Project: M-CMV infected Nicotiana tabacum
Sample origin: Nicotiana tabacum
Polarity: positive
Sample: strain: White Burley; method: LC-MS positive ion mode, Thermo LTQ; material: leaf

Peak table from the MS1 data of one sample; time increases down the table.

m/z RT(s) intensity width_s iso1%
338.4 238 2.8e4 2 -
357.4 238 2.6e4 3 37
443.4 238 2.2e4 4 -
525.4 238 2.2e4 8 -
306.0 238 2.0e4 2 -
310.2 238 1.8e4 7 -
359.3 238 1.8e4 2 -
490.3 238 1.7e4 3 -
308.3 238 1.7e4 3 -
218.1 239 3.5e4 4 -
489.5 239 2.7e4 3 -
519.0 239 2.3e4 8 -
539.4 239 1.8e4 6 -
625.3 240 8.2e4 2 -
303.3 240 7.1e4 3 -
318.2 240 6.9e4 3 -
603.2 240 6.6e4 2 -
626.3 240 5.8e4 2 59
528.3 240 3.5e4 3 45
534.2 240 2.4e4 4 -
519.4 240 2.3e4 4 -
404.4 240 2.0e4 2 -
601.6 240 1.8e4 4 -
535.0 240 1.7e4 3 -
457.3 240 6.2e4 2 -
604.2 240 4.9e4 2 53
213.1 240 4.7e4 3 -
479.3 240 4.4e4 2 -
323.4 240 4.1e4 2 -
295.3 240 3.4e4 16 -
527.4 240 2.9e4 2 -
602.2 240 2.7e4 3 -
495.2 240 2.6e4 2 -
499.1 240 2.2e4 2 -
401.2 240 2.0e4 2 -
456.4 240 1.9e4 3 -
619.5 240 1.8e4 4 -
212.0 240 5.5e4 2 -
300.2 240 4.1e4 3 -
317.4 240 3.1e4 2 -
494.5 240 2.5e4 3 -
398.4 240 2.3e4 4 -
430.4 240 2.1e4 8 -
431.2 241 3.0e4 2 -
289.9 241 2.6e4 3 -
399.3 241 2.4e4 2 -
453.2 241 2.3e4 3 -
262.2 241 1.7e4 7 -
452.3 241 1.7e4 5 -
400.2 241 1.6e4 4 -
511.4 241 1.7e4 2 -
282.1 242 6.4e4 2 -
187.0 242 4.8e4 5 -
408.3 242 2.1e4 8 -
289.2 242 1.9e4 9 -
909.4 242 1.9e4 3 -
933.9 242 1.9e4 4 -
592.3 242 1.7e4 1 -
225.2 242 6.4e4 2 -
224.1 242 6.0e4 3 -
308.2 242 4.9e4 2 -
449.3 242 4.1e4 2 -
179.5 242 2.8e4 5 -
247.2 242 2.2e4 3 -
346.3 242 2.1e4 5 -
313.3 242 1.9e4 2 -
366.3 242 1.8e4 4 -
690.5 242 2.1e4 2 -
476.9 243 2.2e4 4 -
474.7 243 6.2e4 3 -
246.2 243 5.8e4 3 -
169.1 243 5.7e4 34 -
245.5 243 2.3e4 3 -
523.3 243 2.3e4 4 -
622.2 243 1.9e4 2 -
580.1 243 1.8e4 8 -
450.4 243 1.7e4 3 -
292.3 244 8.0e4 3 27
861.4 244 1.8e4 4 -
875.7 244 1.6e4 3 -
539.4 244 2.3e4 3 -
334.2 244 2.0e4 2 -
554.5 244 1.7e4 10 -
534.1 245 6.6e4 2 -
466.5 245 4.9e4 3 -
192.1 245 3.8e4 2 -
101.0 245 2.7e4 57 -
333.1 245 2.0e4 4 -
454.4 245 1.9e4 15 -
562.6 245 1.8e4 7 -
308.1 245 3.8e4 3 -
483.4 245 2.2e4 4 -
242.1 245 1.9e4 6 -
411.4 245 1.7e4 3 -
392.2 246 3.4e4 3 38
471.3 246 1.7e4 3 -
340.3 246 2.3e4 3 -
471.5 246 1.6e4 10 -
404.5 246 2.6e4 5 -
148.0 246 2.3e4 34 -
127.1 246 1.8e4 21 -
644.5 246 1.7e4 2 -
249.2 247 5.2e4 2 22
294.4 247 3.1e4 2 -
841.6 247 2.9e4 3 -
536.4 247 2.5e4 3 -
829.8 247 2.4e4 4 -
541.5 247 2.2e4 2 -
970.5 247 2.1e4 2 -
243.4 247 1.8e4 3 -
276.2 247 1.7e4 6 -
865.4 247 1.6e4 2 -
856.5 247 1.6e4 3 -
837.3 247 8.5e4 2 -
94.1 247 3.8e4 68 -
268.2 247 3.0e4 2 -
227.1 247 2.8e4 3 -
836.3 247 2.4e4 2 -
830.7 247 2.1e4 4 -
524.5 247 1.9e4 8 -
535.6 247 1.7e4 3 -
963.4 248 2.5e4 2 -
528.2 248 2.5e4 2 -
191.1 248 6.7e4 2 -
493.3 248 1.8e4 5 -
474.3 248 1.8e4 5 -
442.0 248 1.6e4 6 -
129.0 249 2.2e4 10 -
92.1 249 3.3e4 18 -
133.0 249 2.6e4 40 -
146.1 249 1.7e4 5 -
233.2 250 3.1e4 3 -
251.2 250 2.8e4 2 -
575.5 250 2.5e4 3 39
492.5 250 1.9e4 4 -
105.2 250 7.1e4 4 -
286.4 250 2.4e4 2 -
520.3 250 2.2e4 5 -
828.5 250 1.9e4 4 -
547.6 250 3.2e4 3 -
299.3 250 3.1e4 3 -
440.6 250 1.7e4 11 -
345.4 250 1.6e4 6 -
385.6 250 1.6e4 3 -
553.5 251 8.3e4 2 -
294.1 251 7.5e4 2 -
309.1 251 4.6e4 2 -
969.3 251 4.0e4 3 65
389.4 251 2.7e4 2 -
805.4 251 2.4e4 4 -
353.3 251 7.0e4 2 21
593.1 251 5.3e4 1 40
499.5 251 5.2e4 2 -
505.4 251 3.6e4 5 -
241.1 251 3.5e4 3 -
331.2 251 2.8e4 3 -
827.5 251 2.1e4 3 -
506.4 251 2.0e4 10 -
670.4 251 1.8e4 3 -
98.9 252 3.8e4 137 -
482.3 252 3.0e4 6 -
599.1 252 2.6e4 5 -
606.4 252 2.3e4 3 49
642.9 252 1.9e4 3 -
633.8 252 1.7e4 3 -
898.9 252 3.0e4 2 -
407.4 253 3.4e4 4 -
897.9 253 3.2e4 2 -
811.7 253 1.9e4 2 -
412.4 253 7.0e4 2 -
836.8 253 3.9e4 2 56
402.2 253 3.9e4 2 -
399.4 253 1.7e4 6 -
217.1 253 8.4e4 2 -
226.0 253 3.7e4 3 -
357.0 253 3.4e4 2 -
218.2 253 3.3e4 3 -
405.5 253 2.5e4 2 -
462.3 253 2.0e4 5 -
254.1 253 1.9e4 3 -
547.4 253 1.8e4 3 -
194.2 254 6.6e4 2 -
210.2 254 5.5e4 4 -
255.1 254 3.6e4 2 -
523.5 254 3.6e4 3 -
821.5 254 2.4e4 6 77
489.5 254 2.1e4 4 -
240.1 254 2.0e4 3 -
859.6 254 2.0e4 6 -
356.4 254 1.9e4 4 -
282.2 254 1.9e4 3 -
497.6 254 1.7e4 7 -
90.1 254 4.6e4 45 -
522.5 254 2.2e4 4 -
794.7 254 2.2e4 5 69
496.6 254 2.1e4 3 -
362.2 255 4.6e4 8 -
390.3 255 3.9e4 3 -
523.2 255 2.9e4 3 -
275.9 255 2.3e4 2 -
749.6 255 2.0e4 3 52
257.2 255 1.8e4 4 -
308.5 255 1.8e4 4 -
260.1 255 3.7e4 2 -
586.3 255 1.9e4 4 -
446.4 256 6.8e4 2 41
238.2 256 4.3e4 2 -
554.5 256 1.7e4 3 -
501.7 256 1.7e4 4 -
549.2 256 3.4e4 3 46
179.3 256 3.3e4 12 -
367.4 256 3.2e4 6 -
303.5 256 3.2e4 5 -
536.2 256 2.4e4 2 -
363.3 256 2.0e4 4 -
596.2 256 1.7e4 9 -
954.5 257 7.2e4 2 66
640.3 257 3.4e4 3 40
160.2 257 2.5e4 25 -
346.3 257 2.2e4 3 -
806.5 257 2.2e4 7 -
807.4 257 2.1e4 3 -
268.1 257 9.2e4 2 20
433.4 257 2.9e4 3 -
645.6 257 2.5e4 3 66
824.4 257 2.1e4 5 73
273.2 257 2.0e4 2 -
492.4 257 2.0e4 3 -
223.2 257 2.0e4 6 -
830.6 257 1.8e4 2 58
808.6 258 2.5e4 2 -
267.4 258 1.6e4 6 -
392.3 258 2.5e4 6 -
482.4 258 2.0e4 7 -
414.4 258 2.0e4 6 -
853.8 259 2.7e4 3 -
744.4 259 2.4e4 5 -
323.3 259 5.4e4 3 29
861.7 259 2.2e4 1 -
519.3 259 2.0e4 6 -
226.1 259 3.6e4 2 -
499.9 259 2.8e4 4 -
520.1 259 2.6e4 3 -
518.0 259 2.6e4 4 -
406.3 259 1.9e4 3 -
301.3 260 5.2e4 24 -
405.3 260 3.8e4 3 -
404.2 260 2.7e4 4 -
375.4 260 1.7e4 12 -
488.1 260 6.4e4 2 26
493.4 260 3.2e4 2 -
286.4 260 2.9e4 3 -
300.3 260 2.7e4 3 -
344.3 260 2.5e4 4 -
315.2 260 2.0e4 5 -
743.5 260 1.7e4 3 -
468.3 260 1.7e4 8 -
190.0 261 4.2e4 3 -
381.4 261 2.9e4 3 35
342.2 261 2.0e4 3 -
352.2 261 2.9e4 3 -
331.4 261 2.8e4 2 -
442.5 261 2.3e4 3 -
285.2 261 1.6e4 6 -
360.3 262 4.1e4 4 -
357.4 262 2.8e4 3 -
933.6 262 2.7e4 2 68
579.4 262 2.4e4 2 -
587.7 262 2.1e4 4 -
335.5 262 2.0e4 2 -
355.1 262 2.0e4 4 -
498.6 262 2.0e4 7 -
469.3 262 1.8e4 12 -
351.5 262 1.7e4 2 -
377.3 262 4.3e4 2 -
334.4 262 4.3e4 4 -
440.4 262 1.7e4 4 -
211.2 262 5.5e4 2 -
189.1 262 5.4e4 3 -
606.3 262 2.3e4 3 56
378.3 262 2.0e4 3 -
904.0 262 1.6e4 4 -
202.2 263 8.9e4 2 -
220.1 263 4.0e4 2 -
791.5 263 1.6e4 6 -
518.3 263 2.1e4 4 -
492.3 264 2.3e4 3 -
538.3 264 1.6e4 18 -
394.6 264 2.1e4 4 -
462.5 264 2.0e4 11 -
855.8 264 2.0e4 2 -
134.0 264 1.7e4 24 -
362.2 265 5.5e4 2 -
823.3 265 2.1e4 4 -
880.0 265 1.7e4 6 -
234.1 265 8.4e4 3 -
296.0 265 4.4e4 3 -
504.4 265 1.7e4 10 -
483.1 266 6.0e4 4 32
851.4 266 3.0e4 6 57
256.2 266 2.4e4 6 -
343.3 266 2.0e4 4 -
585.5 266 1.8e4 6 -
481.6 266 1.8e4 7 -
850.8 266 3.8e4 3 -
873.7 266 2.4e4 3 -
507.4 266 1.7e4 6 -
825.5 266 1.6e4 4 -
200.1 266 7.2e4 2 -
967.3 266 4.6e4 2 43
582.2 266 3.9e4 4 -
587.5 266 3.7e4 3 -
502.1 266 2.8e4 2 -
448.5 266 2.0e4 4 -
520.3 266 1.8e4 13 54
863.5 267 2.3e4 3 54
860.4 267 2.2e4 4 -
581.4 267 1.8e4 5 -
358.4 267 5.7e4 2 -
845.5 267 1.6e4 5 57
226.1 268 4.6e4 2 -
374.2 268 3.9e4 2 -
478.2 268 3.2e4 3 -
361.3 268 2.1e4 9 -
522.8 268 1.9e4 7 -
92.0 268 1.8e4 3 -
503.2 268 1.7e4 4 -
329.3 268 1.7e4 6 -
346.2 268 4.6e4 2 -
222.1 268 2.7e4 3 -
541.4 268 2.5e4 9 -
407.5 268 2.4e4 8 -
351.3 268 1.9e4 2 -
881.2 268 1.8e4 3 -
589.5 268 1.8e4 4 -
584.3 268 1.6e4 5 -
954.5 269 8.9e4 2 95
433.4 269 4.9e4 3 35
389.4 269 3.4e4 3 -
758.4 269 3.0e4 2 -
365.4 269 2.5e4 4 -
411.2 269 2.2e4 4 -
953.7 269 1.9e4 2 -
790.3 269 1.9e4 14 -
366.4 269 1.7e4 5 -
638.4 269 2.7e4 2 -
428.2 269 2.7e4 3 -
383.9 269 2.5e4 3 -
968.8 269 2.4e4 2 -
328.3 269 2.3e4 2 -
530.5 269 2.0e4 2 -
390.3 269 1.9e4 9 -
603.5 269 1.8e4 5 -
505.5 269 1.7e4 4 -
713.5 269 1.7e4 2 -
107.0 269 1.6e4 23 -
598.3 270 5.5e4 2 30
258.1 270 3.5e4 2 -
416.5 270 2.4e4 3 -
386.4 270 1.8e4 3 -
450.3 270 1.6e4 9 -
287.0 270 4.3e4 46 -
313.3 270 2.7e4 2 -
155.1 270 1.7e4 10 -
305.2 271 8.4e4 2 20
291.2 271 7.4e4 2 -
363.4 271 6.9e4 2 26
348.3 271 3.8e4 2 -
292.2 271 2.7e4 3 -
423.4 271 1.8e4 4 -
347.2 271 9.0e4 2 -
325.3 271 4.8e4 2 30
413.3 271 3.4e4 3 -
162.2 271 2.9e4 2 -
323.2 271 2.6e4 2 -
340.3 271 2.2e4 1 -
424.5 271 1.7e4 7 -
349.3 271 1.7e4 4 -
523.5 271 6.7e4 3 -
408.2 271 2.9e4 2 44
546.5 271 2.8e4 3 55
114.0 271 2.5e4 58 -
393.4 271 1.7e4 3 -
524.4 272 5.1e4 3 -
525.5 272 3.0e4 2 -
545.5 272 2.6e4 6 -
539.3 272 2.0e4 3 -
212.1 272 6.1e4 2 -
467.3 272 2.9e4 5 -
303.5 272 2.3e4 5 -
402.4 272 2.1e4 3 -
836.5 272 1.7e4 8 -
230.2 273 7.0e4 2 -
425.4 273 5.6e4 2 26
372.5 273 4.8e4 2 -
373.5 273 3.2e4 3 -
252.2 273 2.4e4 4 -
421.3 273 2.1e4 5 -
837.5 273 2.0e4 4 -
700.5 273 1.9e4 5 -
